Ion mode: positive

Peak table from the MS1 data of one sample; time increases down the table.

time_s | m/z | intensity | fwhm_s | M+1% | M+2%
962 | 651.641 | 4.8e1 | 3 | - | -
962 | 677.659 | 4.0e1 | 4 | - | -
962 | 506.458 | 3.9e1 | 4 | - | -
962 | 480.438 | 3.5e1 | 4 | - | -
962 | 545.476 | 2.7e1 | 7 | - | -
962 | 744.722 | 2.6e1 | 5 | - | -
963 | 157.080 | 4.2e1 | 3 | - | -
963 | 675.642 | 3.8e1 | 11 | - | -
963 | 704.685 | 3.7e1 | 4 | - | -
963 | 528.538 | 3.4e1 | 7 | - | -
963 | 653.655 | 3.3e1 | 3 | - | -
963 | 145.951 | 2.5e1 | 4 | - | -
963 | 452.404 | 1.5e1 | 5 | - | -
963 | 306.891 | 1.5e1 | 7 | - | -
964 | 526.528 | 7.2e1 | 6 | - | -
964 | 706.707 | 3.7e1 | 4 | - | -
964 | 140.995 | 3.6e1 | 16 | - | -
964 | 514.525 | 3.4e1 | 7 | - | -
964 | 730.712 | 3.3e1 | 3 | - | -
964 | 626.552 | 3.1e1 | 5 | - | -
964 | 627.537 | 2.6e1 | 6 | - | -
964 | 186.984 | 2.2e1 | 6 | - | -
964 | 100.012 | 2.1e1 | 5 | - | -
964 | 471.340 | 1.9e1 | 5 | - | -
964 | 105.954 | 1.4e1 | 5 | - | -
964 | 158.965 | 5.8e1 | 4 | - | -
964 | 692.696 | 5.7e1 | 7 | 56 | -
964 | 570.575 | 5.5e1 | 8 | - | -
964 | 642.574 | 5.4e1 | 4 | - | -
964 | 690.669 | 5.2e1 | 8 | - | -
964 | 670.609 | 4.9e1 | 7 | - | -
964 | 542.553 | 4.2e1 | 5 | - | -
964 | 535.495 | 4.2e1 | 9 | - | -
964 | 509.480 | 3.3e1 | 6 | - | -
964 | 712.658 | 3.2e1 | 4 | - | -
964 | 112.514 | 2.0e1 | 7 | - | -
964 | 711.643 | 1.5e1 | 6 | - | -
965 | 600.540 | 5.8e1 | 12 | - | -
965 | 670.621 | 5.2e1 | 6 | - | -
965 | 558.495 | 4.4e1 | 7 | - | -
965 | 611.629 | 3.9e1 | 5 | - | -
965 | 627.649 | 2.4e1 | 5 | - | -
965 | 490.438 | 1.7e1 | 4 | - | -
965 | 170.092 | 1.4e1 | 5 | - | -
965 | 512.510 | 6.9e1 | 11 | - | -
965 | 633.601 | 6.6e1 | 17 | - | -
965 | 157.083 | 6.2e1 | 5 | - | -
965 | 569.574 | 5.6e1 | 12 | - | -
965 | 539.533 | 4.9e1 | 3 | - | -
965 | 561.503 | 3.8e1 | 3 | - | -
965 | 146.977 | 3.5e1 | 5 | - | -
965 | 689.649 | 3.1e1 | 4 | - | -
965 | 186.980 | 2.5e1 | 5 | - | -
965 | 726.667 | 2.3e1 | 2 | - | -
966 | 496.478 | 6.1e1 | 23 | - | -
966 | 631.584 | 5.2e1 | 11 | - | -
966 | 589.538 | 5.2e1 | 8 | - | -
966 | 661.636 | 4.8e1 | 12 | - | -
966 | 685.634 | 2.8e1 | 5 | - | -
966 | 485.482 | 1.8e1 | 4 | - | -
966 | 593.578 | 6.6e1 | 6 | - | -
966 | 690.679 | 5.5e1 | 4 | - | -
966 | 679.670 | 3.9e1 | 10 | - | -
966 | 523.495 | 3.6e1 | 8 | - | -
966 | 521.485 | 3.1e1 | 5 | - | -
966 | 710.667 | 3.0e1 | 6 | - | -
966 | 141.985 | 2.9e1 | 6 | - | -
966 | 492.445 | 2.7e1 | 6 | - | -
966 | 756.706 | 1.8e1 | 4 | - | -
966 | 357.251 | 1.6e1 | 7 | - | -
966 | 476.423 | 1.4e1 | 6 | - | -
967 | 508.480 | 6.2e1 | 7 | - | -
967 | 481.449 | 2.2e1 | 8 | - | -
967 | 906.805 | 1.1e1 | 5 | - | -
967 | 572.509 | 5.1e1 | 11 | - | -
967 | 649.635 | 5.1e1 | 11 | - | -
967 | 688.657 | 5.0e1 | 16 | - | -
967 | 720.719 | 3.4e1 | 7 | - | -
967 | 102.090 | 1.8e1 | 18 | - | -
968 | 644.608 | 7.2e1 | 3 | - | -
968 | 619.581 | 6.6e1 | 17 | - | -
968 | 575.524 | 5.0e1 | 15 | - | -
968 | 601.539 | 3.9e1 | 10 | - | -
968 | 691.678 | 3.8e1 | 9 | - | -
968 | 712.673 | 2.4e1 | 3 | - | -
968 | 493.452 | 2.1e1 | 9 | - | -
968 | 635.612 | 6.1e1 | 6 | - | -
968 | 619.596 | 5.9e1 | 9 | - | -
968 | 665.656 | 5.0e1 | 6 | - | -
968 | 677.670 | 3.7e1 | 4 | - | -
968 | 547.491 | 3.2e1 | 8 | - | -
968 | 103.958 | 2.4e1 | 4 | - | -
968 | 507.458 | 2.4e1 | 3 | - | -
968 | 112.518 | 1.9e1 | 5 | - | -
969 | 567.559 | 6.8e1 | 18 | - | -
969 | 637.623 | 6.3e1 | 7 | - | -
969 | 577.542 | 6.2e1 | 5 | - | -
969 | 603.549 | 5.7e1 | 3 | - | -
969 | 680.691 | 5.5e1 | 8 | - | -
969 | 587.531 | 4.1e1 | 3 | - | -
969 | 480.444 | 3.9e1 | 5 | - | -
969 | 440.423 | 1.1e1 | 9 | - | -
969 | 672.625 | 5.8e1 | 13 | - | -
969 | 686.635 | 4.8e1 | 7 | - | -
969 | 338.342 | 4.2e1 | 10 | - | -
969 | 714.671 | 4.0e1 | 10 | - | -
969 | 597.609 | 3.5e1 | 4 | - | -
969 | 732.726 | 2.4e1 | 4 | - | -
969 | 764.668 | 1.6e1 | 4 | - | -
970 | 584.601 | 4.2e1 | 4 | - | -
970 | 708.708 | 2.3e1 | 4 | - | -
970 | 229.135 | 1.1e1 | 3 | - | -
970 | 569.565 | 5.8e1 | 8 | - | -
970 | 563.526 | 5.6e1 | 13 | - | -
970 | 520.471 | 4.9e1 | 5 | - | -
970 | 362.919 | 3.5e1 | 3 | - | -
970 | 407.330 | 2.7e1 | 5 | - | -
970 | 471.329 | 1.5e1 | 3 | - | -
970 | 284.296 | 1.1e1 | 4 | - | -
971 | 508.469 | 6.3e1 | 7 | 45 | -
971 | 611.607 | 4.3e1 | 6 | - | -
971 | 629.577 | 4.2e1 | 8 | - | -
971 | 654.590 | 4.0e1 | 3 | - | -
971 | 712.653 | 3.4e1 | 7 | - | -
971 | 129.987 | 2.6e1 | 14 | - | -
971 | 560.499 | 6.0e1 | 7 | - | -
971 | 674.652 | 5.9e1 | 5 | - | -
971 | 338.334 | 4.8e1 | 8 | - | -
971 | 684.639 | 4.5e1 | 4 | - | -
971 | 698.643 | 3.5e1 | 7 | - | -
971 | 498.897 | 3.1e1 | 4 | - | -
971 | 657.595 | 2.9e1 | 4 | - | -
971 | 355.272 | 1.9e1 | 4 | - | -
971 | 609.488 | 1.5e1 | 4 | - | -
971 | 483.467 | 1.5e1 | 4 | - | -
972 | 614.545 | 6.2e1 | 12 | - | -
972 | 642.584 | 6.0e1 | 12 | - | -
972 | 637.637 | 6.0e1 | 13 | - | -
972 | 670.624 | 5.3e1 | 3 | - | -
972 | 692.691 | 4.9e1 | 3 | - | -
972 | 686.653 | 4.8e1 | 6 | - | -
972 | 559.491 | 3.5e1 | 9 | - | -
972 | 468.449 | 3.0e1 | 14 | - | -
972 | 748.738 | 2.8e1 | 4 | - | -
972 | 517.428 | 1.7e1 | 6 | - | -
972 | 721.740 | 1.5e1 | 4 | - | -
972 | 621.601 | 7.1e1 | 14 | - | -
972 | 139.988 | 4.8e1 | 13 | - | -
972 | 625.632 | 4.5e1 | 11 | - | -
972 | 561.519 | 4.2e1 | 5 | - | -
972 | 184.979 | 4.1e1 | 6 | - | -
972 | 697.644 | 3.1e1 | 6 | - | -
973 | 635.617 | 6.1e1 | 11 | - | -
973 | 649.628 | 5.7e1 | 10 | - | -
973 | 645.600 | 5.4e1 | 5 | - | -
973 | 542.555 | 4.2e1 | 6 | - | -
973 | 653.650 | 4.2e1 | 4 | - | -
973 | 544.480 | 3.7e1 | 12 | - | -
973 | 570.592 | 3.2e1 | 6 | - | -
973 | 497.475 | 2.3e1 | 5 | - | -
973 | 726.693 | 2.1e1 | 5 | - | -
973 | 393.288 | 1.9e1 | 3 | - | -
973 | 498.495 | 6.0e1 | 12 | - | -
973 | 532.473 | 4.1e1 | 6 | - | -
973 | 681.672 | 3.4e1 | 7 | - | -
973 | 699.640 | 2.4e1 | 7 | - | -
973 | 147.934 | 1.9e1 | 9 | - | -
973 | 452.408 | 1.4e1 | 3 | - | -
974 | 577.547 | 5.5e1 | 6 | - | -
974 | 589.529 | 4.9e1 | 9 | - | -
974 | 626.541 | 4.1e1 | 5 | - | -
974 | 547.490 | 3.9e1 | 9 | - | -
974 | 677.671 | 3.3e1 | 3 | - | -
974 | 495.461 | 3.0e1 | 9 | - | -
974 | 512.504 | 6.1e1 | 5 | - | -
974 | 651.642 | 5.3e1 | 3 | - | -
974 | 186.979 | 2.1e1 | 7 | - | -
975 | 664.659 | 7.3e1 | 11 | - | -
975 | 690.671 | 6.5e1 | 10 | - | -
975 | 628.571 | 6.1e1 | 22 | - | -
975 | 556.565 | 4.8e1 | 5 | - | -
975 | 705.688 | 3.3e1 | 3 | - | -
975 | 471.334 | 1.9e1 | 4 | - | -
975 | 450.389 | 1.6e1 | 4 | - | -
975 | 143.960 | 4.9e1 | 3 | - | -
975 | 506.456 | 4.8e1 | 7 | - | -
975 | 700.664 | 4.8e1 | 14 | - | -
975 | 741.674 | 1.8e1 | 5 | - | -
975 | 105.953 | 1.7e1 | 11 | - | -
975 | 605.883 | 1.1e1 | 5 | - | -
975 | 457.335 | 1.1e1 | 5 | - | -
976 | 611.602 | 4.4e1 | 4 | - | -
976 | 654.573 | 2.6e1 | 3 | - | -
976 | 729.653 | 2.5e1 | 4 | - | -
976 | 669.581 | 2.3e1 | 4 | - | -
976 | 435.321 | 2.0e1 | 5 | - | -
976 | 526.524 | 7.0e1 | 8 | - | -
976 | 664.669 | 6.8e1 | 5 | - | -
976 | 512.513 | 5.8e1 | 13 | - | -
976 | 570.575 | 5.5e1 | 7 | - | -
976 | 539.526 | 5.1e1 | 11 | - | -
976 | 631.592 | 4.8e1 | 4 | - | -
976 | 665.651 | 4.6e1 | 6 | - | -
976 | 673.630 | 4.5e1 | 16 | - | -
976 | 711.644 | 2.2e1 | 5 | - | -
976 | 464.409 | 1.2e1 | 4 | - | -
977 | 605.569 | 5.9e1 | 6 | - | -
977 | 496.472 | 5.2e1 | 6 | - | -
977 | 157.079 | 5.0e1 | 9 | - | -
977 | 587.521 | 4.2e1 | 9 | - | -
977 | 717.676 | 3.1e1 | 5 | - | -
977 | 149.933 | 1.8e1 | 4 | - | -
977 | 870.758 | 1.2e1 | 3 | - | -
977 | 690.681 | 6.7e1 | 5 | - | -
977 | 525.505 | 4.5e1 | 3 | - | -
977 | 584.585 | 4.4e1 | 4 | - | -
977 | 689.661 | 3.3e1 | 6 | - | -
977 | 487.357 | 3.2e1 | 7 | - | -
977 | 740.669 | 2.9e1 | 3 | - | -
977 | 724.660 | 2.5e1 | 4 | - | -
977 | 531.449 | 2.4e1 | 4 | - | -
977 | 499.495 | 2.0e1 | 4 | - | -
978 | 674.641 | 7.3e1 | 23 | - | -
978 | 607.589 | 7.0e1 | 4 | - | -
978 | 672.618 | 6.1e1 | 7 | - | -
978 | 542.559 | 4.6e1 | 9 | - | -
978 | 511.494 | 3.4e1 | 6 | - | -
978 | 407.327 | 2.5e1 | 4 | - | -
978 | 519.462 | 2.5e1 | 8 | - | -
978 | 701.680 | 2.4e1 | 6 | - | -
978 | 747.729 | 1.5e1 | 4 | - | -
978 | 575.517 | 4.8e1 | 4 | - | -
978 | 732.730 | 4.4e1 | 9 | - | -
978 | 699.619 | 2.5e1 | 2 | - | -
978 | 478.439 | 2.3e1 | 7 | - | -
978 | 680.579 | 1.6e1 | 5 | - | -
979 | 652.653 | 7.3e1 | 7 | - | -
979 | 666.673 | 6.4e1 | 8 | - | -
979 | 508.481 | 5.7e1 | 18 | - | -
979 | 643.575 | 5.1e1 | 21 | - | -
979 | 641.572 | 3.3e1 | 6 | - | -
979 | 728.686 | 2.7e1 | 4 | - | -
979 | 143.068 | 2.6e1 | 9 | - | -
979 | 512.505 | 6.7e1 | 5 | - | -
979 | 663.657 | 4.1e1 | 4 | - | -
979 | 712.661 | 3.3e1 | 8 | - | -
979 | 685.634 | 3.1e1 | 6 | - | -
979 | 683.616 | 2.7e1 | 4 | - | -
979 | 336.319 | 1.5e1 | 5 | - | -
980 | 537.517 | 5.2e1 | 4 | - | -
980 | 556.573 | 4.6e1 | 6 | - | -
980 | 661.636 | 4.2e1 | 3 | - | -
980 | 611.621 | 4.1e1 | 4 | - | -
980 | 507.459 | 2.6e1 | 6 | - | -
980 | 454.419 | 1.7e1 | 6 | - | -
980 | 452.413 | 1.5e1 | 10 | - | -
980 | 782.750 | 1.4e1 | 5 | - | -
980 | 171.146 | 1.1e1 | 3 | - | -
980 | 658.610 | 7.3e1 | 15 | 64 | -
980 | 549.510 | 4.5e1 | 16 | - | -
980 | 716.690 | 4.1e1 | 20 | - | -
980 | 482.464 | 4.1e1 | 13 | - | -
980 | 523.482 | 3.7e1 | 5 | - | -
980 | 627.534 | 3.5e1 | 5 | - | -
980 | 730.690 | 3.5e1 | 6 | - | -
980 | 653.650 | 3.0e1 | 7 | - | -
980 | 521.476 | 2.9e1 | 5 | - | -
980 | 634.873 | 2.2e1 | 8 | - | -
981 | 553.538 | 6.1e1 | 14 | - | -
981 | 680.677 | 4.9e1 | 6 | - | -
981 | 532.479 | 4.6e1 | 5 | - | -
981 | 484.482 | 3.8e1 | 9 | - | -
981 | 655.583 | 3.2e1 | 7 | - | -
981 | 566.878 | 2.5e1 | 4 | - | -
981 | 115.080 | 1.6e1 | 4 | - | -
981 | 800.761 | 1.1e1 | 4 | - | -
981 | 560.509 | 6.5e1 | 15 | - | -
981 | 563.528 | 6.2e1 | 21 | - | -
981 | 600.537 | 5.3e1 | 9 | - | -
981 | 601.530 | 4.9e1 | 14 | - | -
981 | 702.676 | 4.7e1 | 5 | - | -
981 | 689.680 | 3.4e1 | 4 | - | -
981 | 103.955 | 3.1e1 | 12 | - | -
981 | 498.894 | 3.0e1 | 5 | - | -
981 | 421.330 | 2.1e1 | 7 | - | -
981 | 736.761 | 1.6e1 | 4 | - | -
981 | 141.988 | 1.4e1 | 4 | - | -
982 | 551.519 | 5.9e1 | 10 | - | -
982 | 546.487 | 5.7e1 | 3 | - | -
982 | 688.665 | 5.6e1 | 4 | - | -
982 | 575.531 | 5.5e1 | 4 | - | -
982 | 525.505 | 3.9e1 | 9 | - | -
982 | 691.675 | 3.7e1 | 6 | - | -
982 | 518.469 | 3.2e1 | 9 | - | -
982 | 480.454 | 3.2e1 | 5 | - | -
982 | 712.652 | 2.7e1 | 3 | - | -
982 | 733.701 | 2.5e1 | 2 | - | -
982 | 517.451 | 1.4e1 | 7 | - | -
982 | 481.422 | 1.2e1 | 6 | - | -
982 | 283.223 | 1.1e1 | 7 | - | -
982 | 678.674 | 6.9e1 | 18 | - | -
982 | 734.753 | 3.9e1 | 5 | - | -
982 | 587.526 | 3.8e1 | 5 | - | -
982 | 470.468 | 2.6e1 | 3 | - | -
982 | 140.996 | 1.9e1 | 15 | - | -
983 | 595.584 | 6.7e1 | 7 | - | -
983 | 591.554 | 6.5e1 | 12 | - | -
983 | 661.621 | 5.8e1 | 4 | - | -
983 | 498.488 | 5.3e1 | 5 | - | -
983 | 362.925 | 4.5e1 | 14 | - | -
983 | 881.603 | 3.3e1 | 3 | 58 | -
983 | 407.321 | 2.8e1 | 4 | - | -
983 | 486.488 | 2.8e1 | 8 | - | -
983 | 513.512 | 2.5e1 | 8 | - | -
983 | 729.687 | 2.3e1 | 8 | - | -
983 | 557.464 | 1.9e1 | 4 | - | -
983 | 430.907 | 6.8e1 | 15 | - | -
983 | 584.585 | 6.2e1 | 4 | - | -
983 | 591.564 | 5.5e1 | 5 | - | -
983 | 675.636 | 4.7e1 | 5 | - | -
983 | 694.710 | 3.6e1 | 4 | - | -
983 | 530.456 | 2.5e1 | 7 | - | -
983 | 619.421 | 1.4e1 | 5 | - | -
983 | 449.371 | 1.4e1 | 6 | - | -
984 | 660.639 | 6.7e1 | 4 | - | -
984 | 603.548 | 5.6e1 | 6 | - | -
984 | 509.477 | 3.8e1 | 9 | - | -
984 | 718.695 | 3.6e1 | 4 | - | -
984 | 732.715 | 3.5e1 | 10 | - | -
984 | 541.537 | 3.1e1 | 5 | - | -
984 | 742.705 | 2.4e1 | 6 | - | -
984 | 505.438 | 2.3e1 | 9 | - | -
984 | 100.506 | 2.1e1 | 9 | - | -
984 | 624.641 | 7.0e1 | 4 | - | -
984 | 642.578 | 5.8e1 | 16 | - | -
984 | 537.511 | 5.3e1 | 4 | - | -
984 | 555.557 | 4.4e1 | 3 | - | -
984 | 698.652 | 4.0e1 | 3 | - | -
984 | 728.701 | 3.1e1 | 4 | - | -
984 | 573.503 | 2.8e1 | 9 | - | -
984 | 499.489 | 2.6e1 | 7 | - | -
984 | 584.481 | 2.3e1 | 5 | - | -
984 | 186.982 | 1.9e1 | 5 | - | -
984 | 111.518 | 1.9e1 | 9 | - | -
985 | 567.557 | 6.3e1 | 8 | - | -
985 | 520.474 | 6.1e1 | 9 | - | -
985 | 714.669 | 3.6e1 | 6 | - | -
985 | 480.437 | 2.9e1 | 3 | - | -
985 | 421.340 | 2.1e1 | 4 | - | -
985 | 313.240 | 1.9e1 | 7 | - | -
985 | 575.398 | 1.8e1 | 6 | - | -
985 | 413.269 | 5.0e1 | 8 | - | -
985 | 586.533 | 4.4e1 | 5 | - | -
985 | 506.455 | 4.1e1 | 5 | - | -
985 | 494.453 | 3.9e1 | 8 | - | -
985 | 711.657 | 2.7e1 | 3 | - | -
985 | 136.021 | 2.7e1 | 13 | - | -
985 | 430.283 | 2.1e1 | 3 | - | -
986 | 605.561 | 6.5e1 | 6 | - | -
986 | 579.561 | 6.2e1 | 4 | - | -
986 | 688.657 | 6.1e1 | 5 | - | -
986 | 670.619 | 5.5e1 | 8 | - | -
986 | 680.695 | 5.5e1 | 3 | - | -
986 | 651.638 | 5.0e1 | 4 | - | -
986 | 704.673 | 4.3e1 | 9 | - | -
986 | 587.519 | 3.9e1 | 5 | - | -
986 | 492.447 | 2.8e1 | 6 | - | -
986 | 490.430 | 2.3e1 | 18 | - | -
986 | 751.510 | 1.2e1 | 5 | - | -
986 | 589.535 | 5.8e1 | 7 | - | -
986 | 643.586 | 4.8e1 | 3 | - | -
986 | 496.474 | 4.7e1 | 10 | - | -
986 | 146.980 | 4.6e1 | 38 | - | -
986 | 532.471 | 4.3e1 | 8 | - | -
986 | 558.493 | 3.7e1 | 4 | - | -
986 | 511.485 | 3.3e1 | 3 | - | -
986 | 466.420 | 2.7e1 | 4 | - | -
986 | 478.431 | 1.9e1 | 9 | - | -
987 | 619.583 | 6.6e1 | 4 | - | -
987 | 609.600 | 6.1e1 | 7 | - | -
987 | 617.570 | 6.1e1 | 13 | - | -
987 | 561.501 | 4.5e1 | 13 | - | -
987 | 535.492 | 4.2e1 | 10 | - | -
987 | 549.499 | 4.1e1 | 3 | - | -
987 | 727.663 | 1.6e1 | 4 | - | -
987 | 547.489 | 3.1e1 | 6 | - | -
987 | 716.696 | 2.9e1 | 3 | - | -
987 | 697.612 | 2.8e1 | 5 | - | -
987 | 505.445 | 2.2e1 | 5 | - | -
988 | 607.587 | 6.9e1 | 6 | - | -
988 | 565.537 | 5.9e1 | 3 | - | -
988 | 666.667 | 5.6e1 | 6 | - | -
988 | 569.562 | 5.3e1 | 8 | - | -
988 | 362.920 | 4.2e1 | 3 | - | -
988 | 793.563 | 3.7e1 | 4 | - | -
988 | 566.879 | 3.6e1 | 10 | - | -
988 | 701.653 | 3.0e1 | 3 | - | -
988 | 679.688 | 2.7e1 | 6 | - | -
988 | 468.441 | 2.6e1 | 5 | - | -
988 | 754.697 | 2.1e1 | 4 | - | -
